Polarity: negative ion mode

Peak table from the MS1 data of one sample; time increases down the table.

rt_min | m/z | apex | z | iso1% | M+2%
16.60 | 184.864 | 2.1e1 | - | - | -
16.60 | 264.170 | 1.0e1 | - | - | -
16.60 | 645.540 | 9.1e0 | - | - | -
16.61 | 325.194 | 2.3e1 | - | - | -
16.61 | 926.252 | 2.0e1 | - | - | -
16.61 | 807.628 | 1.5e1 | - | - | -
16.62 | 888.706 | 1.0e1 | - | - | -
16.63 | 806.643 | 2.8e1 | - | - | -
16.63 | 465.352 | 2.0e1 | - | - | -
16.63 | 195.818 | 1.8e1 | - | - | -
16.63 | 915.689 | 1.0e1 | - | - | -
16.63 | 796.619 | 6.1e0 | - | - | -
16.63 | 265.153 | 1.4e1 | - | - | -
16.63 | 182.985 | 1.1e1 | - | - | -
16.63 | 656.521 | 8.1e0 | - | - | -
16.63 | 557.352 | 5.1e0 | - | - | -
16.64 | 123.906 | 1.2e1 | - | - | -
16.65 | 1002.268 | 9.1e0 | - | - | -
16.66 | 903.681 | 1.6e1 | - | - | -
16.67 | 114.939 | 1.7e1 | - | - | -
16.68 | 201.860 | 2.6e1 | - | - | -
16.68 | 199.805 | 1.5e1 | - | - | -
16.68 | 182.992 | 1.6e1 | - | - | -
16.69 | 902.691 | 3.0e1 | - | - | -
16.69 | 325.188 | 2.3e1 | - | - | -
16.69 | 481.338 | 1.8e1 | - | - | -
16.70 | 573.447 | 2.7e1 | - | - | -
16.70 | 705.465 | 9.1e0 | - | - | -
16.70 | 120.900 | 5.1e0 | - | - | -
16.72 | 234.821 | 3.4e1 | - | - | -
16.72 | 218.826 | 2.5e1 | - | - | -
16.72 | 691.543 | 2.2e1 | - | - | -
16.72 | 763.574 | 1.3e1 | - | - | -
16.73 | 234.826 | 3.0e1 | - | - | -
16.73 | 201.863 | 2.6e1 | - | - | -
16.74 | 102.932 | 1.3e1 | - | - | -
16.74 | 681.531 | 2.4e1 | - | - | -
16.74 | 760.621 | 1.1e1 | - | - | -
16.75 | 683.503 | 3.5e1 | - | - | -
16.75 | 901.674 | 3.4e1 | - | - | -
16.75 | 699.484 | 1.5e1 | - | - | -
16.75 | 563.467 | 1.1e1 | - | - | -
16.77 | 184.868 | 2.2e1 | - | - | -
16.77 | 293.186 | 2.2e1 | - | - | -
16.77 | 118.929 | 9.0e0 | - | - | -
16.78 | 625.433 | 9.4e0 | - | - | -
16.79 | 325.188 | 2.2e1 | - | - | -
16.79 | 927.238 | 9.4e0 | - | - | -
16.79 | 706.496 | 7.1e0 | - | - | -
16.79 | 509.345 | 1.7e1 | - | - | -
16.79 | 789.542 | 1.0e1 | - | - | -
16.80 | 485.291 | 2.6e1 | - | - | -
16.81 | 479.359 | 1.1e1 | - | - | -
16.83 | 238.835 | 4.1e0 | - | - | -
16.84 | 926.233 | 1.7e1 | - | - | -
16.84 | 137.889 | 9.1e0 | - | - | -
16.85 | 277.145 | 1.0e1 | - | - | -
16.85 | 473.294 | 9.1e0 | - | - | -
16.85 | 607.398 | 6.1e0 | - | - | -
16.85 | 655.508 | 1.9e1 | - | - | -
16.85 | 132.872 | 1.4e1 | - | - | -
16.85 | 640.488 | 1.2e1 | - | - | -
16.85 | 137.894 | 9.5e0 | - | - | -
16.86 | 670.504 | 1.1e1 | - | - | -
16.87 | 572.447 | 3.5e1 | - | - | -
16.87 | 925.241 | 2.5e1 | - | - | -
16.87 | 263.172 | 2.2e1 | - | - | -
16.87 | 693.532 | 1.9e1 | - | - | -
16.87 | 198.864 | 1.4e1 | - | - | -
16.87 | 182.994 | 9.3e0 | - | - | -
16.88 | 815.609 | 1.1e1 | - | - | -
16.88 | 668.518 | 1.0e1 | - | - | -
16.89 | 691.535 | 2.7e1 | - | - | -
16.89 | 574.468 | 6.1e0 | - | - | -
16.90 | 236.820 | 1.7e1 | - | - | -
16.90 | 902.668 | 1.5e1 | - | - | -
16.90 | 670.529 | 1.3e1 | - | - | -
16.91 | 711.507 | 1.2e1 | - | - | -
16.91 | 453.324 | 8.6e0 | - | - | -
16.91 | 496.331 | 5.9e0 | - | - | -
16.92 | 667.522 | 1.6e1 | - | - | -
16.92 | 915.692 | 1.3e1 | - | - | -
16.92 | 168.991 | 7.1e0 | - | - | -
16.93 | 807.627 | 2.4e1 | - | - | -
16.93 | 1119.849 | 9.1e0 | - | - | -
16.94 | 452.332 | 2.5e1 | - | - | -
16.94 | 779.640 | 7.8e0 | - | - | -
16.95 | 509.331 | 8.6e0 | - | - | -
16.95 | 234.827 | 2.6e1 | - | - | -
16.95 | 709.557 | 1.4e1 | - | - | -
16.96 | 505.337 | 1.6e1 | - | - | -
16.97 | 815.626 | 1.2e1 | - | - | -
16.98 | 407.275 | 1.7e1 | - | - | -
16.98 | 797.591 | 7.1e0 | - | - | -
16.98 | 638.156 | 6.1e0 | - | - | -
16.99 | 680.419 | 2.6e1 | - | - | -
16.99 | 182.991 | 1.3e1 | - | - | -
17.00 | 781.484 | 3.0e1 | - | - | -
17.00 | 473.291 | 1.1e1 | - | - | -
17.01 | 713.523 | 2.3e1 | - | - | -
17.01 | 222.847 | 1.7e1 | - | - | -
17.02 | 481.339 | 2.1e1 | - | - | -
17.03 | 195.814 | 2.0e1 | - | - | -
17.03 | 763.597 | 1.4e1 | - | - | -
17.03 | 123.906 | 1.1e1 | - | - | -
17.03 | 737.580 | 1.1e1 | - | - | -
17.04 | 901.673 | 2.1e1 | 1 | 76 | -
17.04 | 160.846 | 2.1e1 | - | - | -
17.04 | 789.225 | 1.1e1 | - | - | -
17.04 | 494.109 | 8.1e0 | - | - | -
17.04 | 503.426 | 5.1e0 | - | - | -
17.05 | 925.220 | 2.4e1 | 1 | 79 | -
17.05 | 749.520 | 1.0e1 | - | - | -
17.05 | 706.472 | 9.1e0 | - | - | -
17.05 | 714.490 | 7.1e0 | - | - | -
17.06 | 118.902 | 2.7e1 | - | - | -
17.06 | 197.814 | 2.6e1 | - | - | -
17.06 | 222.839 | 2.2e1 | - | - | -
17.06 | 220.826 | 2.8e1 | - | - | -
17.06 | 523.349 | 1.4e1 | - | - | -
17.07 | 236.824 | 2.6e1 | - | - | -
17.07 | 981.574 | 2.0e1 | - | - | -
17.07 | 235.815 | 1.8e1 | - | - | -
17.07 | 114.936 | 1.7e1 | - | - | -
17.07 | 645.534 | 1.2e1 | - | - | -
17.08 | 325.193 | 2.9e1 | - | - | -
17.08 | 219.828 | 1.9e1 | - | - | -
17.08 | 696.543 | 1.4e1 | - | - | -
17.09 | 667.519 | 2.4e1 | - | - | -
17.10 | 184.867 | 2.8e1 | - | - | -
17.10 | 263.171 | 2.5e1 | - | - | -
17.10 | 293.181 | 1.6e1 | - | - | -
17.11 | 925.236 | 3.5e1 | - | - | -
17.11 | 197.863 | 1.7e1 | - | - | -
17.11 | 125.931 | 1.5e1 | - | - | -
17.12 | 468.340 | 1.3e1 | - | - | -
17.12 | 717.566 | 1.0e1 | - | - | -
17.13 | 760.625 | 2.0e1 | - | - | -
17.13 | 195.818 | 1.3e1 | - | - | -
17.13 | 395.255 | 9.1e0 | - | - | -
17.13 | 425.090 | 8.1e0 | - | - | -
17.14 | 485.289 | 3.2e1 | - | - | -
17.14 | 222.844 | 1.9e1 | - | - | -
17.14 | 714.523 | 1.2e1 | - | - | -
17.15 | 118.900 | 2.9e1 | - | - | -
17.15 | 571.381 | 1.4e1 | - | - | -
17.15 | 685.529 | 1.4e1 | - | - | -
17.16 | 684.509 | 1.3e1 | - | - | -
17.17 | 132.870 | 8.2e0 | - | - | -
17.17 | 681.522 | 2.7e1 | - | - | -
17.17 | 801.617 | 7.1e0 | - | - | -
17.17 | 138.901 | 5.1e0 | - | - | -
17.18 | 915.648 | 1.6e1 | - | - | -
17.18 | 789.239 | 1.1e1 | - | - | -
17.19 | 695.526 | 2.1e1 | - | - | -
17.19 | 265.153 | 9.1e0 | - | - | -
17.19 | 715.178 | 8.7e0 | - | - | -
17.20 | 182.987 | 1.9e1 | - | - | -
17.20 | 102.935 | 1.9e1 | - | - | -
17.20 | 714.184 | 1.6e1 | - | - | -
17.20 | 160.843 | 1.2e1 | - | - | -
17.20 | 137.893 | 1.0e1 | - | - | -
17.21 | 710.566 | 1.7e1 | - | - | -
17.22 | 653.499 | 1.5e1 | - | - | -
17.22 | 471.347 | 5.1e0 | - | - | -
17.23 | 202.860 | 1.6e1 | - | - | -
17.23 | 339.202 | 1.7e1 | - | - | -
17.23 | 713.498 | 1.6e1 | - | - | -
17.23 | 160.919 | 1.0e1 | - | - | -
17.23 | 741.494 | 7.1e0 | - | - | -
17.25 | 221.824 | 7.0e0 | - | - | -
17.25 | 765.454 | 6.2e0 | - | - | -
17.25 | 867.584 | 4.1e0 | - | - | -
17.26 | 263.166 | 2.7e1 | - | - | -
17.26 | 709.561 | 2.1e1 | - | - | -
17.26 | 238.839 | 6.7e0 | - | - | -
17.27 | 760.638 | 2.0e1 | - | - | -
17.27 | 222.843 | 1.8e1 | - | - | -
17.27 | 710.539 | 1.2e1 | - | - | -
17.27 | 655.505 | 1.0e1 | - | - | -
17.27 | 1134.885 | 6.1e0 | - | - | -
17.28 | 847.649 | 9.1e0 | - | - | -
17.28 | 697.520 | 3.5e1 | - | - | -
17.28 | 325.191 | 2.2e1 | - | - | -
17.28 | 176.859 | 5.1e0 | - | - | -
17.29 | 713.183 | 2.3e1 | - | - | -
17.30 | 683.507 | 2.8e1 | - | - | -
17.30 | 162.839 | 1.5e1 | - | - | -
17.30 | 216.849 | 1.5e1 | - | - | -
17.30 | 198.871 | 1.1e1 | - | - | -
17.30 | 152.890 | 1.0e1 | - | - | -
17.30 | 265.141 | 1.0e1 | - | - | -
17.31 | 293.183 | 1.6e1 | - | - | -
17.32 | 700.500 | 2.9e1 | - | - | -
17.32 | 202.857 | 1.4e1 | - | - | -
17.32 | 769.483 | 1.0e1 | - | - | -
17.33 | 926.234 | 2.1e1 | - | - | -
17.33 | 627.438 | 1.1e1 | - | - | -
17.34 | 807.623 | 2.5e1 | - | - | -
17.34 | 693.533 | 1.1e1 | - | - | -
